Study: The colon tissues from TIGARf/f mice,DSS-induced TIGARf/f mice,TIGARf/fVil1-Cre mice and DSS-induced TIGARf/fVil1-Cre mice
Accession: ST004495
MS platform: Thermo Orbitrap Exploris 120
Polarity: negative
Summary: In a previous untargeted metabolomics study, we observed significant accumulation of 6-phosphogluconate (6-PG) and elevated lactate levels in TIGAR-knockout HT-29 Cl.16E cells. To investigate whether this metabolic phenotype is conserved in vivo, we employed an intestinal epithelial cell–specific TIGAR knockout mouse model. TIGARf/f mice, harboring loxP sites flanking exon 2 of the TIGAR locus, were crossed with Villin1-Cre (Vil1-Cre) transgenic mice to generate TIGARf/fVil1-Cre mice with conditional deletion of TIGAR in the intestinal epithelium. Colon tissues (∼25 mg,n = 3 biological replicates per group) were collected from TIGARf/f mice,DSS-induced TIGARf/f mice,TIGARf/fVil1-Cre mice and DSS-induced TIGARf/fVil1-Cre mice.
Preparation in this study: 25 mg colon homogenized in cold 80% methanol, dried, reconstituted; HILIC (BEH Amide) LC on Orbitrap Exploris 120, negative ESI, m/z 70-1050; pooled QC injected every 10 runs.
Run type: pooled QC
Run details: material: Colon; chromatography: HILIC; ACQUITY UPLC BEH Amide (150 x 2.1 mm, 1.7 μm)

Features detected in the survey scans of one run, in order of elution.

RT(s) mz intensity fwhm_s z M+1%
60 357.0131 1.5e5 2 - -
60 166.0510 6.6e5 1 - -
60 202.0091 5.8e5 1 - -
60 360.1550 5.6e5 1 - -
60 440.1593 5.0e5 1 - -
60 413.1402 3.9e5 1 - -
60 177.0920 3.8e5 1 - -
60 217.9605 3.6e5 8 - -
60 93.0207 2.7e5 8 - -
60 441.1586 2.4e5 1 - -
60 413.1965 2.1e5 2 - -
60 369.1268 2.0e5 3 - -
60 336.9099 1.9e5 5 - -
60 490.1932 1.8e5 1 - -
60 376.1560 1.6e5 2 - -
60 162.9824 1.5e5 7 - -
61 179.0714 8.0e5 1 - -
61 160.9566 6.2e5 1 - -
61 162.9537 4.3e5 1 - -
61 669.2782 2.4e5 1 - -
61 387.2745 1.8e5 2 - -
61 213.9638 7.6e5 2 - -
61 557.2015 5.1e5 1 1 45
61 642.2257 3.8e5 1 1 35
61 384.3112 3.3e5 1 - -
61 412.3425 3.1e5 2 - -
61 382.1300 4.0e5 3 - -
61 212.0750 2.2e5 7 - -
61 444.3112 2.1e5 1 - -
61 94.9807 1.8e5 7 - -
61 524.3225 1.7e5 1 - -
61 443.1354 1.6e5 2 - -
61 322.2388 1.5e5 1 - -
61 379.1554 1.3e6 3 1 22
61 169.0870 3.1e5 2 - -
61 557.3360 2.7e5 2 - -
61 382.2957 2.5e5 1 - -
61 304.2281 2.4e5 1 - -
61 461.1590 2.4e5 3 - -
61 111.0201 2.1e5 3 - -
61 469.0292 1.6e5 5 - -
61 102.9860 1.6e5 2 - -
62 241.0871 9.0e5 2 1 16
62 243.1027 6.8e5 2 1 20
62 124.0016 2.3e5 7 - -
62 84.9907 1.9e5 7 - -
62 351.1216 1.6e5 2 - -
62 288.9956 1.6e5 7 - -
62 161.0357 1.6e5 3 - -
62 196.9943 1.5e5 6 - -
62 152.0353 7.9e5 2 - -
62 385.1651 6.2e5 2 1 25
62 373.0448 4.4e5 2 1 32
62 379.2485 3.0e5 2 - -
62 534.1982 3.0e5 1 - -
62 735.3047 2.1e5 1 - -
62 166.0404 5.3e5 2 - -
62 397.2591 3.7e5 2 - -
62 281.1428 2.8e5 2 - -
62 291.0911 2.6e5 2 - -
62 377.1393 2.4e5 1 - -
62 271.1550 2.1e5 2 - -
62 435.3592 1.9e5 7 - -
62 241.0478 1.8e5 2 - -
62 150.0092 1.8e5 1 - -
63 697.1773 1.3e6 1 1 36
63 529.3049 8.7e5 1 1 26
63 317.1611 6.7e5 2 - -
63 323.1687 5.3e5 6 - -
63 479.2832 4.1e5 2 - -
63 459.2019 3.9e5 1 - -
63 680.1620 3.7e5 2 1 38
63 700.1521 3.7e5 1 1 30
63 218.8765 2.9e5 3 - -
63 149.0608 2.7e5 3 - -
63 669.4374 2.6e5 1 1 35
63 276.9434 2.5e5 3 - -
63 358.9454 2.5e5 4 - -
63 190.8593 2.5e5 5 - -
63 169.8775 2.3e5 7 - -
63 602.0894 2.3e5 1 - -
63 241.1445 2.2e5 7 - -
63 673.1329 1.8e5 1 - -
63 439.3174 1.8e5 5 - -
63 116.9725 1.7e5 5 - -
63 407.3274 1.7e5 6 - -
63 135.9533 1.6e5 3 - -
63 339.2898 1.6e5 2 - -
63 255.0099 1.5e5 1 - -
63 233.9714 7.5e5 2 - -
63 240.1030 2.6e5 2 - -
63 170.8332 2.5e5 4 - -
63 435.1514 2.1e5 2 - -
63 154.0146 2.1e5 2 - -
63 496.3833 1.7e5 7 - -
63 192.8562 1.6e5 5 - -
63 294.1799 1.5e5 7 - -
63 146.8635 1.5e5 2 - -
63 185.1547 4.2e5 3 - -
63 297.2799 3.5e5 3 - -
63 167.8776 2.8e5 8 - -
63 227.1077 2.1e5 1 - -
63 253.2172 2.0e5 2 - -
63 367.0328 1.9e5 2 - -
63 296.9799 1.8e5 1 - -
63 224.0564 1.7e5 5 - -
63 170.0281 1.5e5 1 - -
63 516.1576 1.5e5 1 - -
63 421.1407 3.0e5 2 - -
63 179.0237 2.1e5 4 - -
64 428.1703 4.6e5 1 1 29
64 475.2610 3.9e5 2 - -
64 333.1561 3.6e5 2 - -
64 475.3426 2.7e5 1 - -
64 489.2771 2.1e5 1 1 42
64 269.2122 1.5e5 3 - -
64 283.1104 7.5e5 2 - -
64 283.1374 4.1e5 3 - -
64 515.3371 4.1e5 2 1 33
64 385.2354 3.6e5 2 - -
64 235.0827 1.8e5 1 - -
64 559.2916 1.7e5 1 - -
64 433.3158 1.5e5 2 - -
64 144.0455 1.2e6 2 1 11
64 448.1739 7.0e5 2 - -
64 208.0728 4.3e5 1 - -
64 385.3108 3.3e5 1 - -
64 387.3267 3.0e5 1 - -
64 168.0302 1.8e5 3 - -
65 365.3421 8.7e5 1 1 25
65 428.1849 6.8e5 1 1 29
65 446.2041 3.8e5 1 - -
65 421.1556 3.7e5 2 - -
65 485.0769 3.6e5 1 1 23
65 291.2329 2.9e5 1 - -
65 256.1167 1.8e5 2 - -
65 501.3583 1.6e5 2 - -
65 430.3536 1.6e5 2 - -
65 441.2988 7.9e5 1 1 27
65 153.0227 7.1e5 2 - -
65 361.3116 5.4e5 2 1 33
65 573.3313 3.7e5 2 1 26
65 488.1197 2.9e5 2 - -
65 225.0077 1.9e5 2 - -
65 523.3017 1.9e5 1 - -
65 96.9601 1.7e5 3 - -
65 521.2861 1.6e5 1 - -
65 481.0907 1.6e5 1 - -
65 363.3263 1.2e6 2 1 25
65 324.1066 1.0e6 2 1 16
65 154.0635 8.2e5 2 - -
65 439.2829 7.1e5 2 1 26
65 101.0608 4.9e5 2 - -
65 167.1441 4.0e5 2 - -
65 351.3264 3.6e5 1 1 18
65 224.0273 3.6e5 2 - -
65 328.7642 3.4e5 1 - -
65 330.7621 3.3e5 1 - -
65 225.0252 3.2e5 1 - -
65 182.0584 3.2e5 1 - -
65 297.2435 2.2e5 2 - -
65 442.2572 1.7e5 2 - -
65 403.2120 8.9e5 1 1 23
65 343.1908 4.3e5 1 - -
65 419.3138 4.2e5 2 - -
65 297.1134 4.2e5 2 - -
65 339.3270 2.7e5 2 - -
65 135.9710 2.2e5 3 - -
65 470.1817 2.2e5 1 - -
65 241.0391 2.1e5 1 - -
65 261.0882 1.6e5 1 - -
66 415.2834 5.0e5 2 1 24
66 150.0019 4.8e5 1 - -
66 577.2734 4.2e5 1 - -
66 437.2670 4.1e5 1 - -
66 511.2443 3.4e5 1 - -
66 209.9900 3.3e5 3 - -
66 593.3817 2.7e5 1 - -
66 148.0404 2.2e5 1 - -
66 593.2478 1.7e5 1 - -
66 525.3928 1.7e5 1 - -
66 339.1634 1.5e5 2 - -
66 429.2409 1.2e6 1 1 29
66 396.2495 9.2e5 3 1 27
66 146.0248 6.8e5 1 - -
66 227.2016 6.1e5 3 - -
66 663.5332 5.5e5 1 - -
66 389.2224 5.1e5 1 - -
66 427.2519 3.7e5 1 - -
66 417.2985 2.8e5 1 - -
66 226.1813 2.8e5 1 - -
66 767.5195 2.7e5 1 - -
66 498.2450 2.6e5 1 - -
66 323.2959 2.4e5 2 - -
66 432.2154 2.4e5 1 - -
66 289.1690 2.4e5 1 - -
66 489.2535 2.3e5 1 - -
66 82.8168 2.0e5 1 - -
66 316.1875 2.0e5 1 - -
66 269.1221 2.0e5 1 - -
66 325.3112 2.0e5 1 - -
66 286.0833 1.8e5 1 - -
66 497.3282 1.8e5 2 - -
66 399.2512 1.6e5 1 - -
66 471.1834 1.5e5 1 - -
66 319.1949 1.5e5 1 - -
66 319.2644 6.3e5 1 - -
66 661.5176 5.4e5 1 - -
66 393.2990 4.9e5 1 - -
66 199.1703 4.6e5 2 - -
66 231.9435 3.6e5 6 - -
66 392.2419 3.5e5 1 - -
66 213.1861 3.1e5 3 - -
66 257.1395 2.8e5 2 - -
66 240.9696 2.6e5 7 - -
66 473.2845 2.6e5 2 - -
66 471.2707 2.1e5 1 - -
66 211.1703 1.8e5 1 - -
67 403.2252 1.1e6 1 - -
67 219.1059 1.1e6 2 - -
67 637.5178 8.6e5 1 - -
67 370.2359 7.5e5 1 - -
67 259.0835 7.3e5 1 - -
67 401.2358 5.2e5 1 - -
67 182.0467 3.8e5 1 - -
67 353.1996 2.0e5 2 - -
67 297.2800 1.3e6 1 - -
67 635.5014 1.2e6 2 1 49
67 657.4854 9.0e5 1 - -
67 251.0960 8.0e5 2 - -
67 443.3560 7.7e5 1 - -
67 441.3405 4.2e5 1 - -
67 447.2709 3.9e5 2 - -
67 187.0513 1.3e6 2 - -
67 401.2096 1.1e6 2 - -
67 377.2359 1.1e6 2 - -
67 379.2254 1.0e6 2 - -
67 368.2414 9.9e5 2 - -
67 625.4602 8.0e5 1 - -
67 129.0558 7.9e5 3 - -
67 711.4546 6.9e5 2 - -
67 293.2489 6.1e5 1 - -
68 348.2514 1.2e6 2 - -
68 381.2410 1.2e6 2 - -
68 366.2255 1.1e6 2 - -
68 368.2208 9.9e5 2 - -
68 645.4286 7.8e5 2 - -
68 70.8166 6.9e5 1 - -
68 317.1612 6.8e5 2 - -
68 346.2358 6.0e5 2 - -
68 399.2180 5.7e5 3 - -
68 713.4673 4.4e5 2 - -
68 203.0741 3.9e5 2 - -
68 258.0885 1.1e6 2 - -
68 353.3054 3.2e5 4 - -
68 119.9470 4.3e5 8 - -
69 229.1961 8.3e5 1 - -
69 377.2094 7.1e5 1 - -
69 223.1341 6.9e5 2 - -
69 375.2204 5.7e5 1 - -
69 224.1419 4.7e5 1 - -
69 118.9926 4.6e5 3 - -
69 425.2096 1.1e6 1 - -
69 621.4287 8.1e5 1 - -
69 359.2202 6.0e5 2 - -
69 298.1296 5.5e5 5 - -
69 78.9189 5.1e5 1 - -
69 81.8089 4.4e5 1 - -
69 80.9168 4.0e5 3 - -
69 300.0262 3.5e5 1 - -
69 299.0267 1.3e6 2 - -
69 687.4575 9.3e5 1 - -
69 555.4391 5.7e5 2 - -
69 601.4474 9.6e5 1 - -
69 405.2272 6.5e5 1 - -
69 325.2171 6.1e5 1 - -
69 271.0608 4.8e5 2 - -
70 811.6774 9.9e5 1 1 55
70 376.2157 8.4e5 1 - -
70 631.4323 8.1e5 1 - -
70 237.1861 7.5e5 2 - -
70 375.2568 6.5e5 2 - -
70 254.9559 6.4e5 1 - -
70 119.0170 5.6e5 24 - -
70 114.9341 5.0e5 65 - -
70 214.0987 4.7e5 1 - -
70 609.4408 4.1e5 1 - -
70 181.0506 4.1e5 4 - -
70 415.1775 3.6e5 1 - -
70 685.4316 9.5e5 1 - -
70 313.1916 9.0e5 2 - -
70 339.2895 7.3e5 2 - -
70 613.4420 3.8e5 1 - -
70 697.4604 3.3e5 1 - -
70 169.8775 2.6e5 16 - -
70 324.2148 2.5e5 2 - -
70 239.0937 7.7e5 1 - -
70 519.4395 7.1e5 1 - -
70 135.0450 6.5e5 2 - -
70 491.3222 6.3e5 1 - -
70 413.2215 6.0e5 1 - -
70 422.2133 5.3e5 2 - -
70 432.1934 3.4e5 2 - -
70 185.1546 3.3e5 1 - -
71 239.2016 8.3e5 2 1 20
71 325.2749 6.7e5 2 - -
71 159.0563 5.3e5 2 - -
71 192.9811 4.9e5 1 - -
71 205.1598 4.9e5 15 - -
71 138.0197 4.1e5 7 - -
71 290.0894 3.7e5 1 - -
71 240.0777 3.7e5 1 - -
71 183.0564 2.4e5 1 - -
71 381.1849 5.1e5 1 - -
71 171.1026 4.4e5 2 - -
71 501.2416 4.1e5 1 - -
71 313.2749 2.7e5 1 - -
71 211.9466 2.5e5 9 - -
71 450.3334 1.7e5 12 - -
71 361.1322 1.3e6 2 1 27
71 505.4235 7.3e5 1 1 31
71 442.1385 3.9e5 1 - -
71 587.4270 3.5e5 1 1 49
71 155.0098 3.5e5 1 - -
71 321.1742 3.3e5 1 - -
71 359.2367 2.4e5 1 - -
71 163.0183 2.1e5 1 - -
71 236.0821 1.8e5 1 - -
71 239.0597 1.6e5 13 - -
71 169.1234 1.6e5 2 - -
71 312.1803 7.7e5 1 - -
71 165.0669 7.4e5 2 - -
71 477.3923 6.3e5 1 - -
71 292.1894 6.1e5 1 1 12
71 473.2109 5.8e5 1 - -
71 323.1895 3.3e5 1 - -
71 394.1822 2.4e5 1 - -
71 285.1604 2.4e5 1 - -
71 403.1637 2.4e5 1 - -
71 443.2471 1.9e5 11 - -
71 379.1429 1.7e5 1 - -
71 401.8982 1.6e5 9 - -
72 166.0146 4.8e5 2 - -
72 231.9435 3.7e5 9 - -
72 319.2279 3.3e5 3 1 23
72 489.1861 2.1e5 1 - -
72 255.0662 2.0e5 1 - -
72 407.1862 1.7e5 7 - -
72 555.2139 1.6e5 1 - -
72 311.2592 9.2e5 2 1 22
72 259.0725 2.8e5 2 - -
72 531.3325 1.6e5 2 - -
72 307.1899 1.0e6 2 1 24
72 171.1390 4.1e5 2 - -
72 154.0510 2.3e5 1 - -
73 333.0075 1.1e6 2 1 20
73 115.0401 6.6e5 2 - -
73 489.2128 5.9e5 4 - -
73 295.1892 5.5e5 2 1 18
73 172.0404 2.9e5 2 - -
73 735.3051 2.0e5 1 - -
73 369.3369 1.8e5 2 - -
73 331.1892 4.8e5 2 1 21
73 298.0358 4.3e5 2 1 17
73 519.3690 4.3e5 2 1 32
73 429.1915 2.8e5 2 - -
73 239.0323 1.9e5 2 - -
73 469.0290 1.6e5 8 - -
73 305.1735 6.7e5 1 1 17
73 379.2461 3.7e5 3 1 22
73 285.0994 2.5e5 2 - -
73 369.2756 2.2e5 2 - -
73 454.2921 2.2e5 2 - -
73 217.0170 2.1e5 2 - -
73 435.3591 1.6e5 11 - -
73 305.0231 6.2e5 9 - -
73 223.0200 5.1e5 9 - -
73 439.3175 2.4e5 11 - -
73 379.2962 1.6e5 10 - -
73 94.9654 1.5e5 4 - -
74 85.0043 1.3e6 5 - -
74 201.0669 8.8e5 2 1 12
74 481.2990 1.9e5 2 - -
74 275.1687 1.8e5 3 - -
74 82.9540 4.7e5 1 - -
74 264.1582 3.3e5 2 - -
74 355.3214 1.8e5 2 - -
74 317.2121 1.6e5 3 - -
74 363.1759 7.6e5 1 1 14
74 284.1480 4.1e5 2 - -
74 283.2279 2.6e5 3 - -
74 247.1704 2.5e5 2 - -
74 297.1468 2.4e5 1 - -
74 341.1788 1.8e5 3 - -
74 357.1591 1.8e5 1 - -
74 527.1827 1.6e5 2 - -
75 491.3373 4.3e5 2 1 33
75 483.3142 3.2e5 2 - -
75 276.0514 2.4e5 3 - -
75 215.0462 1.5e5 2 - -
